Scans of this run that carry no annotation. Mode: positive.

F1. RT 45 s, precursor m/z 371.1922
84.082 4
101.063 4
127.042 4
177.102 4
225.125 3
227.105 3
239.109 3
250.125 3
253.130 5
327.156 3
353.184 31
354.189 5
369.166 3
371.194 100

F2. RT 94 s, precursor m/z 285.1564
87.045 11
99.067 5
140.087 6
158.096 8
162.092 6
164.086 6
176.106 10
180.104 6
183.112 8
199.114 4
249.140 11
267.147 12
283.166 12
285.157 100

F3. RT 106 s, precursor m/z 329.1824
105.032 13
110.069 6
136.080 8
149.059 41
164.107 7
179.091 7
181.084 6
194.095 6
282.184 12
283.179 7
329.184 100

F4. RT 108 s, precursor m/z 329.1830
84.083 6
105.033 8
110.069 5
149.060 42
243.141 6
282.180 6
283.181 11
311.175 8
329.183 100

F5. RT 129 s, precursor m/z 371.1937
146.091 3
149.059 2
208.100 2
210.114 4
212.095 2
251.134 2
252.122 3
270.133 6
285.157 2
311.172 3
353.190 3
369.151 2
369.194 2
371.194 100

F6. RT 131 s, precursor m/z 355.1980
70.066 5
110.070 4
112.078 7
208.110 6
237.138 6
254.144 5
285.164 5
337.186 5
339.204 5
353.208 4
355.198 100

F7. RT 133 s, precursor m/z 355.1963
84.083 6
110.072 4
126.092 5
130.086 4
131.051 4
195.086 5
198.114 4
227.137 7
237.121 5
239.140 4
255.150 6
273.152 4
353.185 6
355.200 100

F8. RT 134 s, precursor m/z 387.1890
72.083 5
84.080 5
101.060 8
110.071 22
132.068 8
156.078 8
211.115 6
259.127 8
261.135 5
297.157 51
298.160 13
340.225 7
369.174 7
387.188 100

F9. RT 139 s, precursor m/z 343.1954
84.081 5
86.098 7
105.035 7
130.088 6
146.096 5
163.078 10
180.103 5
198.112 5
225.132 5
226.117 5
243.141 7
283.060 5
341.177 6
343.198 100

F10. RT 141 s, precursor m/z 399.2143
110.071 8
112.088 2
116.070 3
130.085 4
136.076 3
175.118 3
209.093 3
221.133 2
223.120 3
281.145 4
293.092 2
299.161 21
301.149 3
399.214 100

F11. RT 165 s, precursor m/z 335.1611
84.080 3
101.061 3
120.080 2
123.045 3
130.086 2
135.056 14
149.061 2
192.113 5
210.125 5
234.124 3
235.109 65
236.111 9
290.151 4
335.161 100

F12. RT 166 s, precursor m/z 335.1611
84.081 2
101.059 3
120.081 2
123.044 3
135.056 11
149.062 2
161.061 2
189.104 2
210.124 3
234.125 4
235.109 67
236.111 7
237.119 2
335.161 100

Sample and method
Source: Homo sapiens
MS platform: maXis
Preparation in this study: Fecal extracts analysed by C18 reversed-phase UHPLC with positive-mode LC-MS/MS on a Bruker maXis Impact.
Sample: treatment: ketone supplementation with ketogenic diet; method: C18 RP-UHPLC, positive mode, Bruker maXis Impact; time: post supplementation; material: feces
Study: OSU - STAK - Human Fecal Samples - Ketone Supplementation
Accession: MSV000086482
